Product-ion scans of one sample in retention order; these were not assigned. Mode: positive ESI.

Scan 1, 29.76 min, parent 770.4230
# m/z, I
205.998, 4
223.022, 11
341.327, 4
548.354, 18
629.464, 17
647.543, 11
727.427, 100
728.510, 1
752.536, 2
753.424, 5

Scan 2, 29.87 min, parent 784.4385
# m/z, I
206.074, 2
223.028, 8
303.131, 1
341.390, 3
562.341, 38
643.460, 11
661.430, 12
724.417, 1
725.589, 2
741.419, 100
742.647, 1
766.519, 5
767.377, 10

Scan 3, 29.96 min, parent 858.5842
# m/z, I
183.978, 18
207.911, 3
506.418, 2
517.562, 1
524.418, 2
639.626, 2
651.638, 5
657.631, 2
672.523, 3
673.607, 25
700.517, 14
701.549, 3
717.528, 1
760.631, 5
771.573, 14
799.551, 1
804.671, 1
815.523, 2
822.583, 37
823.397, 2
840.602, 100
858.578, 77

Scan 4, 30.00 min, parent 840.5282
# m/z, I
184.024, 1
310.351, 2
341.263, 7
482.362, 3
572.394, 1
633.689, 2
655.631, 8
663.500, 8
681.473, 7
699.535, 11
716.484, 1
724.498, 4
742.646, 3
753.666, 2
760.945, 1
761.592, 4
779.507, 5
781.475, 3
786.605, 3
797.541, 4
804.499, 17
822.518, 100

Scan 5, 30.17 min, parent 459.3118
# m/z, I
168.082, 2
204.117, 16
204.983, 4
206.128, 5
207.060, 2
233.022, 36
234.083, 7
249.076, 5
320.355, 8
321.361, 6
376.319, 3
388.384, 3
399.300, 4
403.239, 10
414.273, 2
417.385, 2
423.486, 2
424.372, 2
425.229, 2
441.323, 100
442.301, 41
443.256, 4

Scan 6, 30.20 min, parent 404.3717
# m/z, I
104.992, 3
118.012, 1
128.953, 4
137.018, 30
138.021, 4
140.106, 2
206.072, 2
207.076, 2
208.070, 2
213.074, 1
234.919, 2
304.809, 1
321.218, 4
322.207, 2
329.242, 16
330.245, 100
369.314, 3
386.332, 1
387.265, 9
387.325, 2
388.256, 4
404.376, 7

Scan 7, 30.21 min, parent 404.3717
# m/z, I
121.074, 2
136.984, 15
138.041, 2
199.250, 1
207.010, 1
256.033, 1
265.314, 2
273.120, 1
308.961, 2
320.033, 2
321.224, 3
329.257, 16
330.295, 100
331.868, 1
343.985, 1
346.204, 2
349.197, 1
359.067, 1
368.062, 2
386.284, 10
387.298, 24
388.387, 1

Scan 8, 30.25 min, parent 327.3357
# m/z, I
89.016, 23
111.099, 11
137.102, 14
167.188, 21
171.215, 12
187.242, 9
189.109, 22
197.121, 14
209.166, 37
239.209, 59
250.991, 100
253.098, 23
257.162, 9
259.075, 11
265.275, 15
271.008, 17
292.087, 18
298.220, 26
299.306, 38
309.220, 47
310.230, 9
311.253, 16

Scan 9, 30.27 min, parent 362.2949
# m/z, I
125.048, 16
137.018, 12
142.093, 13
165.186, 11
189.243, 13
191.203, 23
193.131, 42
207.265, 19
217.084, 18
221.199, 28
222.235, 12
250.166, 21
252.234, 23
264.212, 21
278.259, 36
292.203, 24
306.325, 71
317.289, 37
320.154, 15
327.226, 11
344.292, 59
345.252, 100

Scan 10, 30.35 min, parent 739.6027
# m/z, I
184.072, 27
307.924, 12
363.149, 13
401.135, 15
437.367, 34
485.210, 25
550.486, 15
561.440, 13
572.339, 11
599.618, 29
612.201, 33
613.344, 16
620.649, 20
642.514, 12
653.407, 15
655.177, 21
680.539, 19
681.498, 11
695.970, 15
721.942, 27
722.811, 100
723.642, 17

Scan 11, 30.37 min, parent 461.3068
# m/z, I
206.098, 3
233.044, 14
235.146, 9
249.117, 4
320.314, 1
378.370, 1
387.252, 4
398.418, 1
403.239, 6
416.351, 2
425.419, 1
443.333, 100
444.318, 13
445.355, 2
461.308, 54

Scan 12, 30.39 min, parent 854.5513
# m/z, I
184.096, 22
400.183, 3
478.347, 8
496.425, 14
542.309, 3
606.510, 2
618.454, 8
620.498, 10
636.458, 24
669.513, 6
676.475, 2
713.660, 6
731.683, 3
756.469, 2
767.445, 11
768.313, 2
769.519, 2
795.631, 4
811.518, 7
818.575, 18
836.536, 100
837.446, 3

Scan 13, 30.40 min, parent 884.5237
# m/z, I
91.054, 3
95.085, 2
109.101, 2
117.070, 2
119.085, 3
124.937, 2
125.000, 6
142.947, 2
167.979, 7
184.073, 100
185.075, 2
341.304, 16
359.142, 2
403.177, 2
421.197, 6
465.232, 8
508.277, 3
513.233, 8
600.232, 3
717.450, 4
797.504, 16
866.468, 3

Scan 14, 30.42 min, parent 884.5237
# m/z, I
184.064, 3
465.360, 3
508.464, 3
526.240, 5
600.337, 4
624.502, 4
650.499, 3
663.222, 3
681.492, 6
699.611, 25
761.487, 3
786.336, 4
797.488, 74
798.589, 5
799.485, 4
824.659, 3
825.670, 3
848.514, 12
852.566, 11
854.775, 3
866.518, 100
867.505, 5

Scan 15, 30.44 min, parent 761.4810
# m/z, I
184.049, 27
203.129, 6
219.111, 100
281.083, 3
403.313, 9
505.226, 5
506.144, 4
520.242, 4
575.671, 3
576.450, 7
620.577, 10
631.417, 3
632.435, 8
663.562, 7
676.468, 3
687.541, 6
688.413, 20
698.561, 3
743.414, 21
744.552, 22
752.584, 4
761.489, 15

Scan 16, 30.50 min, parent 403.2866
# m/z, I
136.933, 3
170.017, 8
198.176, 3
200.234, 3
205.961, 24
264.327, 3
320.167, 49
329.211, 19
384.310, 2
385.326, 2
386.242, 100
387.383, 1

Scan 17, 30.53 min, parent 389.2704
# m/z, I
170.177, 5
171.122, 6
185.211, 2
206.017, 14
207.131, 15
233.139, 1
250.214, 1
251.294, 3
306.256, 9
307.158, 35
307.992, 1
337.388, 2
372.420, 5
373.264, 100

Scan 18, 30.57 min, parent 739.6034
# m/z, I
184.054, 43
227.190, 17
255.159, 19
376.186, 16
398.473, 18
458.283, 17
520.762, 19
521.486, 27
589.246, 29
598.535, 40
640.915, 16
641.575, 44
654.129, 16
663.536, 29
677.578, 20
679.586, 21
681.268, 23
694.615, 16
703.099, 20
721.418, 100
722.469, 24
730.772, 55

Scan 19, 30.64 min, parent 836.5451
# m/z, I
184.042, 2
211.111, 1
341.336, 4
351.854, 2
463.406, 1
552.312, 2
553.305, 2
651.612, 100
652.676, 2
694.426, 1
695.456, 13
713.538, 6
738.596, 5
748.617, 2
749.560, 13
757.313, 4
777.512, 10
793.417, 26
800.518, 4
804.489, 2
818.563, 27
819.269, 4

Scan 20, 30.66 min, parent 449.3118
# m/z, I
168.039, 2
178.041, 2
179.044, 2
180.038, 14
206.054, 9
223.082, 2
224.064, 5
226.252, 3
233.083, 3
234.087, 5
235.080, 52
238.067, 1
292.300, 1
308.293, 2
349.248, 1
350.241, 14
411.336, 4
414.273, 2
430.305, 2
431.299, 64
432.284, 10
449.310, 100

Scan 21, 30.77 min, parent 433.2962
# m/z, I
98.984, 33
166.041, 1
177.046, 1
178.041, 5
204.057, 4
208.953, 7
210.950, 10
212.237, 1
212.946, 1
221.083, 1
222.067, 3
233.083, 22
294.278, 1
320.918, 2
322.915, 1
334.229, 6
397.321, 2
398.259, 1
415.287, 50
416.271, 4
433.297, 100

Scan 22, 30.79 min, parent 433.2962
# m/z, I
208.901, 1
210.864, 2
233.025, 6
318.948, 2
320.879, 16
322.884, 12
415.294, 100
416.253, 4

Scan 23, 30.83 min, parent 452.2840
# m/z, I
191.239, 11
213.080, 17
259.295, 9
336.363, 11
367.192, 12
368.207, 13
375.290, 8
379.369, 10
388.244, 8
392.282, 16
394.302, 31
406.675, 34
407.315, 100
407.924, 15
411.327, 17
414.266, 8
416.284, 52
432.311, 8
433.500, 18
434.343, 94
435.345, 66
436.765, 8

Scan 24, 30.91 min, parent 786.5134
# m/z, I
91.087, 5
104.877, 5
113.873, 5
132.990, 5
184.073, 100
203.780, 6
221.086, 7
257.793, 7
297.877, 5
309.165, 6
341.302, 10
443.942, 5
473.845, 5
490.987, 6
498.365, 5
547.776, 6
645.467, 10
658.430, 5
726.388, 6
743.404, 10
769.935, 5

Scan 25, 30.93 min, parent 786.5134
# m/z, I
183.966, 16
281.244, 5
397.208, 6
433.437, 10
437.340, 6
488.387, 8
520.249, 11
546.417, 6
548.437, 7
562.386, 23
601.537, 15
645.576, 72
663.607, 15
688.650, 20
701.473, 6
726.520, 10
729.690, 6
730.495, 8
743.493, 100
754.591, 8
768.464, 57
769.526, 25

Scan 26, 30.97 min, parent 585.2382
# m/z, I
195.077, 8
211.026, 5
294.237, 12
301.129, 5
341.276, 10
385.068, 6
389.035, 7
391.286, 5
395.125, 6
445.228, 5
471.208, 9
503.444, 5
521.413, 100
522.530, 51
539.413, 23
540.339, 14
566.347, 8
567.418, 38
568.415, 22
572.528, 9
575.735, 7
576.730, 37

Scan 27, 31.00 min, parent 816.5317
# m/z, I
183.950, 2
310.279, 3
341.385, 2
517.483, 2
631.639, 3
639.460, 8
657.439, 5
658.594, 3
675.528, 11
676.667, 2
693.563, 1
700.976, 2
716.477, 6
718.585, 2
729.435, 8
737.340, 10
755.500, 5
762.626, 2
773.510, 8
780.581, 19
798.505, 100
799.593, 8

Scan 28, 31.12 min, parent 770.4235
# m/z, I
205.988, 3
223.032, 12
341.333, 3
548.340, 21
629.437, 19
647.432, 12
727.395, 100
728.620, 1
752.519, 1
753.416, 6

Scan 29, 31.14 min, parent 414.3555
# m/z, I
102.048, 19
206.944, 21
233.092, 100
300.348, 13
301.278, 13
302.188, 39
307.964, 16
314.333, 16
317.266, 11
326.970, 18
329.340, 75
330.296, 10
337.301, 9
338.337, 15
351.241, 9
354.188, 25
368.320, 15
369.179, 29
370.085, 28
372.336, 33
396.342, 58
397.276, 55

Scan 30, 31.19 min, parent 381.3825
# m/z, I
213.184, 3
215.047, 5
217.107, 4
219.277, 4
221.196, 3
237.150, 6
266.967, 7
273.294, 7
291.239, 11
291.961, 5
295.986, 4
297.217, 5
309.237, 95
321.201, 17
323.222, 11
325.271, 18
326.138, 4
327.337, 8
337.182, 13
345.361, 5
353.306, 36
363.387, 100

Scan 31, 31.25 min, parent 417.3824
# m/z, I
220.001, 42
312.279, 5
334.189, 13
359.193, 5
361.272, 5
372.262, 30
373.113, 5
381.456, 5
399.356, 47
400.299, 100
401.237, 14

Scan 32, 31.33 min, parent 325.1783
# m/z, I
114.093, 1
123.139, 1
125.115, 2
155.998, 3
170.172, 2
185.236, 1
198.133, 1
199.127, 1
205.085, 1
213.028, 3
241.238, 2
265.223, 2
266.206, 2
267.200, 1
268.123, 2
269.178, 4
281.262, 2
289.327, 12
290.297, 9
307.227, 31
308.339, 23
325.182, 100

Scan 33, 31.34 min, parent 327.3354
# m/z, I
98.984, 100
133.084, 5
153.070, 7
164.920, 11
174.103, 3
174.992, 36
175.821, 4
233.036, 5
250.998, 6

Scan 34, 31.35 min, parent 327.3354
# m/z, I
133.061, 3
175.060, 8
183.207, 3
196.140, 2
201.053, 4
211.189, 3
213.267, 2
215.099, 5
227.116, 2
250.968, 100
253.172, 3
255.270, 2
265.215, 3
267.199, 9
268.271, 5
271.225, 2
281.289, 12
283.189, 3
285.248, 2
291.309, 4
309.261, 16
310.353, 6

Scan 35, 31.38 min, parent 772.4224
# m/z, I
208.068, 4
223.047, 2
224.022, 1
225.092, 8
309.108, 1
341.392, 3
548.441, 12
549.493, 1
550.443, 4
631.608, 16
649.529, 9
674.534, 6
728.491, 6
729.401, 100
730.303, 2
754.563, 4
755.555, 16

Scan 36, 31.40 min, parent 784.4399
# m/z, I
206.037, 3
222.991, 8
341.284, 3
562.353, 38
579.401, 1
643.442, 14
661.497, 12
701.410, 1
724.520, 2
725.635, 3
741.396, 100
742.597, 1
766.448, 2
767.423, 6

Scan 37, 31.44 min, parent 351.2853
# m/z, I
125.058, 11
137.115, 4
165.106, 12
193.190, 4
217.153, 5
219.025, 5
223.133, 5
225.210, 6
265.767, 10
275.206, 4
286.038, 5
291.070, 21
293.002, 9
305.186, 17
307.099, 5
308.308, 17
315.278, 24
316.233, 8
332.371, 7
333.260, 51
334.306, 100
344.035, 7

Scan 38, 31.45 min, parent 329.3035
# m/z, I
123.006, 3
137.049, 5
175.024, 8
177.008, 13
179.062, 4
187.154, 11
229.234, 5
241.167, 5
245.178, 3
250.996, 34
252.968, 100
255.157, 7
257.133, 4
265.197, 3
268.250, 12
269.203, 15
271.052, 7
283.253, 11
284.115, 4
285.176, 5
311.211, 76
312.319, 3

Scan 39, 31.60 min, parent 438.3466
# m/z, I
233.238, 3
259.224, 2
260.254, 5
284.293, 7
323.004, 2
324.148, 1
324.919, 3
325.897, 3
326.971, 2
357.274, 2
366.302, 2
375.193, 3
378.244, 1
380.467, 2
382.319, 3
391.445, 3
392.371, 16
393.279, 100
394.347, 2
403.390, 5
420.305, 36
421.247, 8

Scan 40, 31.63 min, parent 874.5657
# m/z, I
184.086, 13
341.362, 2
524.410, 3
590.091, 3
660.326, 5
678.517, 12
689.589, 19
733.516, 10
776.449, 5
785.551, 3
787.477, 21
814.580, 5
815.520, 21
820.546, 3
824.594, 2
830.603, 4
831.470, 5
838.652, 18
840.764, 2
842.602, 9
856.507, 100
857.466, 3

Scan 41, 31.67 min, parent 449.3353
# m/z, I
145.880, 10
216.914, 10
235.079, 76
267.174, 10
281.870, 10
329.238, 14
390.818, 9
431.300, 100

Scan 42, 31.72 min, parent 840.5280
# m/z, I
184.067, 3
341.320, 3
482.343, 3
556.412, 3
572.264, 3
633.586, 3
655.573, 6
663.531, 5
681.472, 8
699.519, 23
700.191, 2
717.648, 2
740.605, 10
742.581, 5
753.732, 3
779.503, 5
781.571, 10
782.563, 2
797.520, 10
804.553, 17
822.579, 100
823.415, 6

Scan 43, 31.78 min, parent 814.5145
# m/z, I
155.010, 8
184.073, 100
206.073, 12
207.997, 12
217.122, 15
289.110, 8
297.184, 15
315.195, 32
333.205, 12
341.304, 95
376.247, 11
389.230, 9
395.314, 21
629.406, 13
631.489, 35
655.492, 20
673.504, 50
698.537, 8
716.545, 8
727.383, 18
755.479, 7
796.509, 15

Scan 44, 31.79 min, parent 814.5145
# m/z, I
184.022, 3
341.358, 9
394.222, 4
548.219, 8
591.533, 6
629.480, 12
647.429, 9
655.543, 10
673.526, 80
674.353, 5
698.620, 4
716.640, 14
726.522, 3
727.424, 69
753.697, 5
755.575, 34
771.466, 16
778.624, 14
782.504, 4
796.571, 100
797.457, 4
814.523, 40

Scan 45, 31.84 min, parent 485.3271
# m/z, I
204.029, 6
205.050, 3
206.134, 3
232.999, 15
234.064, 4
346.406, 3
347.337, 3
402.252, 2
403.263, 2
414.289, 2
415.342, 3
425.141, 4
426.297, 2
427.316, 4
441.067, 2
443.358, 2
449.405, 2
450.455, 2
467.326, 29
468.316, 32
469.347, 9
485.326, 100

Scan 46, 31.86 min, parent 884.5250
# m/z, I
124.999, 3
131.085, 2
155.010, 2
167.980, 3
184.073, 100
185.077, 5
341.304, 17
421.195, 8
465.234, 3
508.274, 5
513.233, 2
535.205, 3
600.229, 9
681.501, 2
699.517, 3
701.460, 3
701.540, 2
743.544, 2
756.421, 2
796.447, 3
797.505, 29
866.487, 3

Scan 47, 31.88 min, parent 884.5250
# m/z, I
421.270, 4
508.376, 3
524.553, 3
526.396, 3
552.515, 3
600.216, 13
681.569, 5
699.569, 23
743.475, 4
756.485, 3
786.625, 3
796.688, 6
797.556, 51
824.529, 6
825.499, 24
826.391, 3
841.549, 7
848.567, 14
852.487, 5
865.633, 7
866.571, 100
867.470, 7

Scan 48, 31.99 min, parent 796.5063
# m/z, I
184.206, 4
364.280, 2
433.427, 2
512.432, 3
530.356, 3
548.147, 2
555.455, 2
574.352, 2
589.438, 3
637.422, 3
654.912, 3
655.555, 11
680.756, 3
736.434, 5
737.579, 15
746.755, 3
753.551, 14
760.632, 4
768.590, 2
778.495, 33
779.194, 4
796.514, 100

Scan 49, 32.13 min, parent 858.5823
# m/z, I
183.984, 10
207.931, 11
402.349, 3
506.449, 12
524.348, 3
574.122, 4
651.525, 16
662.501, 2
673.628, 100
691.501, 4
700.535, 4
702.517, 8
717.598, 3
718.541, 16
720.370, 3
760.639, 10
771.469, 44
799.424, 6
815.521, 3
822.590, 21
840.540, 71
841.569, 4

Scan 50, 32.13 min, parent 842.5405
# m/z, I
102.871, 2
117.117, 2
124.999, 3
146.981, 3
162.849, 2
184.073, 100
199.168, 6
207.997, 9
272.003, 2
278.083, 3
298.307, 3
341.302, 4
508.267, 3
601.066, 2
634.270, 2
659.458, 12
665.498, 3
673.936, 3
683.529, 5
699.160, 3
701.468, 26
799.443, 7

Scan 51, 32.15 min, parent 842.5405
# m/z, I
208.100, 6
508.258, 3
558.285, 10
604.551, 3
657.591, 14
683.699, 7
701.594, 55
719.591, 12
728.657, 3
742.673, 6
744.542, 4
755.517, 10
757.591, 13
779.581, 3
781.605, 3
783.543, 51
784.523, 5
799.453, 33
806.485, 17
824.622, 100
825.664, 3
830.987, 4

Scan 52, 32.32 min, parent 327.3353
# m/z, I
158.082, 2
174.933, 7
177.110, 2
183.057, 4
194.995, 2
211.121, 4
227.118, 2
231.190, 3
237.220, 3
239.263, 3
245.056, 3
250.899, 100
252.318, 2
253.176, 5
256.323, 2
263.187, 3
267.062, 7
268.115, 4
281.257, 12
291.226, 4
309.232, 14
310.324, 9

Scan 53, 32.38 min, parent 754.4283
# m/z, I
170.001, 3
205.954, 7
223.079, 18
263.952, 3
289.070, 2
363.121, 9
443.034, 8
448.309, 9
456.408, 2
459.053, 2
461.086, 12
466.313, 3
473.313, 4
532.331, 19
613.535, 12
631.430, 68
632.151, 2
655.587, 5
656.649, 2
711.365, 100
736.277, 11
737.439, 11

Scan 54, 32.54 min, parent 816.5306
# m/z, I
102.128, 3
122.140, 2
184.073, 100
299.199, 8
313.240, 3
341.304, 36
369.287, 3
391.252, 3
395.315, 19
465.235, 5
466.238, 5
506.222, 4
517.392, 4
520.913, 3
537.690, 3
567.949, 3
633.504, 8
657.511, 5
665.465, 3
675.526, 7
696.765, 2
797.552, 2

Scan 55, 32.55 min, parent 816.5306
# m/z, I
184.112, 5
313.242, 8
341.305, 8
401.139, 4
482.338, 3
513.479, 6
562.382, 3
631.541, 12
639.751, 6
657.386, 9
675.554, 54
693.586, 4
716.545, 3
718.527, 9
729.347, 24
755.612, 4
756.458, 4
757.574, 12
773.475, 10
780.557, 13
798.571, 100
799.616, 8

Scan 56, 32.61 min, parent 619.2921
# m/z, I
361.098, 8
395.095, 1
407.130, 1
417.240, 9
441.065, 1
451.044, 3
473.283, 6
507.125, 16
523.438, 1
533.344, 5
563.213, 74
564.127, 1
589.281, 100
590.256, 1
601.474, 2

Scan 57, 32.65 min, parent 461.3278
# m/z, I
170.026, 2
178.986, 2
191.087, 1
206.010, 6
208.028, 8
220.010, 2
233.055, 6
266.268, 2
322.307, 36
360.247, 7
378.255, 25
408.421, 1
429.323, 1
442.339, 1
443.332, 100
444.311, 100
445.307, 3

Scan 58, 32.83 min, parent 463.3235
# m/z, I
170.132, 2
181.087, 1
193.066, 1
205.993, 1
207.013, 1
208.038, 6
209.016, 2
210.015, 7
266.199, 2
322.307, 29
323.292, 11
324.315, 3
361.310, 2
362.249, 7
378.272, 2
379.278, 9
380.255, 18
408.352, 2
444.384, 31
445.342, 100
446.285, 77
447.035, 4

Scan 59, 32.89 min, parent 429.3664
# m/z, I
95.086, 1
98.984, 100
109.101, 1
125.015, 1
140.026, 2
149.044, 8
167.054, 2
170.095, 2
204.057, 1
206.072, 9
208.952, 19
225.042, 1
233.083, 17
290.284, 2
324.986, 1
341.017, 7
346.229, 8
359.027, 13
412.275, 12

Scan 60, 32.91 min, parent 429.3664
# m/z, I
170.096, 1
206.055, 2
208.868, 9
232.950, 3
271.258, 2
297.201, 2
318.861, 100
319.977, 2
341.039, 11
346.266, 4
371.009, 1
384.408, 1
393.097, 1
411.246, 4
412.250, 14

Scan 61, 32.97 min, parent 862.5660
# m/z, I
107.049, 21
120.966, 15
163.111, 47
164.114, 11
184.073, 39
207.997, 76
213.090, 6
219.174, 49
220.176, 15
380.183, 5
491.255, 8
499.229, 9
593.270, 9
655.565, 14
677.549, 12
679.491, 9
703.496, 10
721.498, 100
739.507, 13
775.521, 66
801.480, 6
819.476, 42

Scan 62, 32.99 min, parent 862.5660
# m/z, I
207.907, 7
498.267, 7
499.219, 8
592.241, 44
593.349, 81
640.376, 17
648.429, 11
649.358, 9
655.600, 5
677.600, 20
704.457, 4
721.482, 44
722.404, 9
739.632, 33
764.604, 7
775.528, 62
776.901, 7
801.489, 9
803.541, 12
819.531, 100
826.630, 8
844.572, 29

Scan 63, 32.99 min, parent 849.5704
# m/z, I
94.952, 4
128.952, 3
141.973, 3
184.072, 16
196.072, 3
213.189, 4
219.173, 100
249.850, 3
255.716, 4
265.095, 3
266.113, 5
336.000, 3
350.170, 41
389.102, 3
483.015, 3
492.156, 3
492.283, 3
532.972, 3
660.050, 4
687.636, 4
698.990, 3
762.472, 5

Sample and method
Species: Mus musculus
Mass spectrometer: LTQ Orbitrap Velos
Study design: Lipidomics of C57BL/6J mouse cortex after infection with wild-type West Nile virus, an E218A mutant, or mock inoculation with PBS. Samples were collected at 1, 2, 4 and 6 days after infection with 5 mice per group.
Method: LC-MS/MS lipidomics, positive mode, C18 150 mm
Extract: MPLEx chloroform/methanol, lipid phase
Time: 1 days
Material: brain cortex
Strain: C57BL/6J
Treatment: West Nile virus E218A mutant
Title: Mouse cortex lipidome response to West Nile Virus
